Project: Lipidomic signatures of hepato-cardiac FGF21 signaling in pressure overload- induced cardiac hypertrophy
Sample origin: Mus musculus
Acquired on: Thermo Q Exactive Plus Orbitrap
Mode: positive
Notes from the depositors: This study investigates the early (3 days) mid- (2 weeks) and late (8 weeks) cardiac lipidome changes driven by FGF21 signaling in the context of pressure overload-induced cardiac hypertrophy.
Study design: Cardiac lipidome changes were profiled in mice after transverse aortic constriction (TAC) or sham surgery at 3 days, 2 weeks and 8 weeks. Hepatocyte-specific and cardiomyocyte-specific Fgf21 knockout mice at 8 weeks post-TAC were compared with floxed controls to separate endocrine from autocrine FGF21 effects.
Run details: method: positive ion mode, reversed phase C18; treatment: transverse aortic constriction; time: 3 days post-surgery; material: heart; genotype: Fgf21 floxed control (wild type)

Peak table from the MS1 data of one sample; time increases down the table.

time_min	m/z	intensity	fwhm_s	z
5.66	199.3666	1.1e5	4	-
5.66	797.5296	1.0e5	4	-
5.66	211.1324	9.4e4	52	-
5.66	237.1479	7.4e4	29	-
5.66	284.1695	7.1e4	13	-
5.66	253.1427	6.7e4	19	-
5.68	184.0729	1.7e6	10	-
5.68	864.6205	8.6e5	13	1
5.68	848.5416	2.7e5	9	1
5.68	894.6007	1.3e5	9	-
5.68	914.6363	1.3e5	11	1
5.68	836.5410	1.3e5	13	-
5.68	648.4712	9.4e4	8	-
5.68	844.4400	8.9e4	7	-
5.68	487.5057	7.6e4	48	-
5.68	807.3189	7.3e4	7	-
5.70	865.5683	8.3e5	9	1
5.70	649.5188	6.3e5	7	1
5.70	746.5114	4.9e5	7	-
5.70	784.5853	2.7e5	9	1
5.70	647.4805	1.6e5	6	-
5.70	814.5561	1.2e5	9	-
5.70	796.5268	1.2e5	8	-
5.70	297.2415	8.4e4	38	-
5.70	208.1327	8.3e4	12	-
5.72	828.5497	1.5e6	9	1
5.72	510.3695	4.0e5	9	3
5.72	844.5233	1.7e5	10	-
5.72	362.3680	1.4e5	53	-
5.72	893.5995	1.2e5	12	-
5.72	383.0285	1.1e5	5	-
5.72	845.4382	1.0e5	11	-
5.73	715.5743	4.1e5	7	1
5.73	821.5853	3.3e5	7	1
5.73	765.0513	3.0e5	10	1
5.73	935.6463	1.7e5	13	1
5.73	949.6619	1.4e5	12	1
5.73	383.5302	9.7e4	6	-
5.73	870.5215	7.8e4	10	-
5.73	895.6028	7.1e4	7	-
5.73	170.0960	7.1e4	48	-
5.73	837.5438	6.8e4	19	-
5.75	802.5360	4.5e5	15	1
5.75	838.6051	3.0e5	13	1
5.75	805.5397	1.8e5	5	-
5.75	850.2487	1.3e5	4	1
5.75	907.6172	1.1e5	12	1
5.75	184.1804	1.0e5	53	-
5.75	732.4965	1.0e5	9	-
5.75	328.1956	8.2e4	50	-
5.77	814.6051	4.1e5	12	1
5.77	399.2496	1.5e5	55	-
5.77	794.5086	1.1e5	11	-
5.77	772.5276	9.9e4	8	-
5.77	767.5779	8.9e4	11	-
5.78	762.5068	1.8e6	8	1
5.78	688.4903	2.0e5	8	1
5.78	313.2727	9.7e4	29	-
5.78	811.6031	9.1e4	19	-
5.78	337.2726	8.0e4	9	-
5.80	741.5509	1.9e5	8	1
5.80	572.5240	1.2e5	4	-
5.80	824.5771	1.1e5	10	-
5.82	747.5170	1.2e6	9	1
5.82	854.5657	6.3e5	10	1
5.82	769.4986	5.2e5	9	1
5.82	792.5785	4.5e5	15	-
5.82	890.6371	4.4e5	7	1
5.82	734.5779	3.0e5	7	1
5.82	426.3204	2.1e5	6	-
5.82	834.6204	2.1e5	5	1
5.82	877.6248	2.0e5	10	1
5.82	848.6365	1.7e5	8	1
5.82	851.6332	1.7e5	6	-
5.82	828.5347	1.4e5	5	-
5.82	168.1572	8.8e4	53	-
5.82	870.5408	8.3e4	6	-
5.82	812.5556	7.7e4	22	-
5.82	784.4895	7.0e4	6	-
5.83	738.5426	3.2e5	10	1
5.83	169.0855	1.0e5	55	-
5.83	786.5265	1.0e5	19	-
5.83	742.4784	1.0e5	8	1
5.83	752.5590	7.4e4	23	-
5.85	517.9018	1.1e6	8	2
5.85	840.5489	5.0e5	11	1
5.85	1034.7964	4.1e5	6	1
5.85	345.6031	1.3e5	8	3
5.85	346.2214	1.0e5	30	-
5.87	169.1695	7.2e5	37	-
5.87	186.0577	6.5e5	52	-
5.87	846.5984	5.4e5	8	1
5.87	360.2371	1.1e5	51	-
5.87	862.6053	8.7e4	9	1
5.87	302.1953	7.7e4	47	-
5.88	866.5891	2.1e5	6	1
5.88	774.5640	9.1e4	10	-
5.88	198.1484	6.9e4	50	-
5.90	613.5183	4.5e5	8	1
5.90	890.5742	2.7e5	7	1
5.90	873.5465	1.3e5	9	-
5.92	525.0450	7.3e5	9	3
5.92	787.0636	5.6e5	13	2
5.92	627.5338	1.9e5	7	1
5.92	222.1483	1.1e5	43	-
5.92	772.4891	1.1e5	8	-
5.94	760.5849	2.5e5	9	1
5.94	821.5269	2.2e5	11	-
5.94	394.0351	1.6e5	7	-
5.94	158.1536	1.3e5	55	-
5.94	904.5900	1.3e5	7	1
5.94	512.4149	8.6e4	51	-
5.94	1004.7590	7.8e4	6	-
5.95	184.0729	9.1e5	13	-
5.95	836.5553	4.9e5	11	1
5.95	872.6261	2.5e5	12	1
5.95	760.5642	2.4e5	13	1
5.95	394.2860	1.9e5	9	-
5.95	810.5995	1.7e5	17	-
5.95	852.6089	1.5e5	9	1
5.95	885.4916	1.3e5	11	1
5.95	884.4930	7.9e4	8	-
5.95	774.5375	7.6e4	7	-
5.95	239.1271	7.4e4	50	-
5.96	840.6207	1.5e6	12	1
5.96	838.5359	1.5e5	7	1
5.96	811.5288	9.7e4	9	-
5.96	195.7658	7.2e4	4	-
5.97	714.5064	6.6e5	8	1
5.97	718.5378	6.1e5	18	1
5.97	164.1430	4.6e5	41	-
5.97	820.5238	3.6e5	12	-
5.97	790.5569	3.3e5	4	-
5.97	826.6060	3.1e5	12	1
5.97	915.6778	1.2e5	11	1
5.97	722.5126	1.2e5	11	-
5.97	872.5373	1.1e5	11	-
5.97	805.0514	1.0e5	8	-
5.99	851.6334	4.2e5	8	1
5.99	152.0703	1.4e5	56	-
5.99	889.5278	1.4e5	10	-
5.99	528.4098	1.3e5	52	1
5.99	722.5745	6.8e4	4	-
6.01	171.1851	6.3e5	37	-
6.01	426.3202	3.6e5	6	2
6.01	742.5746	2.8e5	10	1
6.01	1024.6760	1.0e5	7	1
6.01	554.4769	8.8e4	6	-
6.03	746.5120	1.7e6	8	-
6.05	845.5865	2.5e5	16	-
6.05	424.3621	1.2e5	52	-
6.07	788.5579	1.9e6	16	1
6.07	751.5832	1.6e6	7	1
6.07	376.2942	8.1e5	7	2
6.07	786.5040	4.8e5	8	1
6.07	836.5188	1.9e5	7	1
6.07	745.5845	1.3e5	9	-
6.07	362.2162	9.4e4	48	-
6.07	261.2278	8.1e4	50	-
6.08	225.1309	1.9e5	57	-
6.08	230.2472	9.8e4	53	-
6.08	623.5028	8.6e4	15	-
6.08	302.3044	8.1e4	51	-
6.08	911.6470	7.0e4	10	-
6.10	760.4888	1.2e5	10	1
6.10	908.6149	9.4e4	10	1
6.10	778.5760	9.3e4	7	-
6.10	691.5747	7.1e4	10	-
6.12	353.2914	3.7e5	7	2
6.12	777.6111	1.5e5	10	1
6.12	438.3779	1.3e5	52	-
6.12	516.3311	8.4e4	16	-
6.13	440.3578	1.3e5	239	-
6.13	180.1378	1.3e5	52	-
6.13	474.2838	1.1e5	16	-
6.13	320.2058	8.1e4	48	-
6.15	368.4240	2.6e5	55	-
6.15	798.5040	2.2e5	9	1
6.15	290.2680	1.2e5	48	-
6.15	448.2894	7.0e4	17	-
6.16	195.1223	1.7e5	12	-
6.16	376.2320	1.0e5	31	-
6.16	318.1902	1.0e5	48	-
6.16	348.2370	8.6e4	32	-
6.16	913.5270	7.8e4	7	-
6.17	601.5183	1.1e6	6	1
6.17	339.2884	6.4e5	7	-
6.17	274.2732	3.5e5	54	-
6.17	814.6041	2.6e5	4	-
6.17	838.5706	2.4e5	7	1
6.17	877.6418	2.1e5	5	-
6.17	589.5182	1.9e5	8	-
6.17	874.6408	1.6e5	4	1
6.17	960.7329	1.6e5	4	-
6.17	802.6084	1.6e5	4	-
6.17	460.2679	1.4e5	15	-
6.17	364.2319	1.1e5	15	-
6.17	229.2268	1.0e5	30	-
6.17	404.2632	1.0e5	50	-
6.17	286.3095	1.0e5	52	-
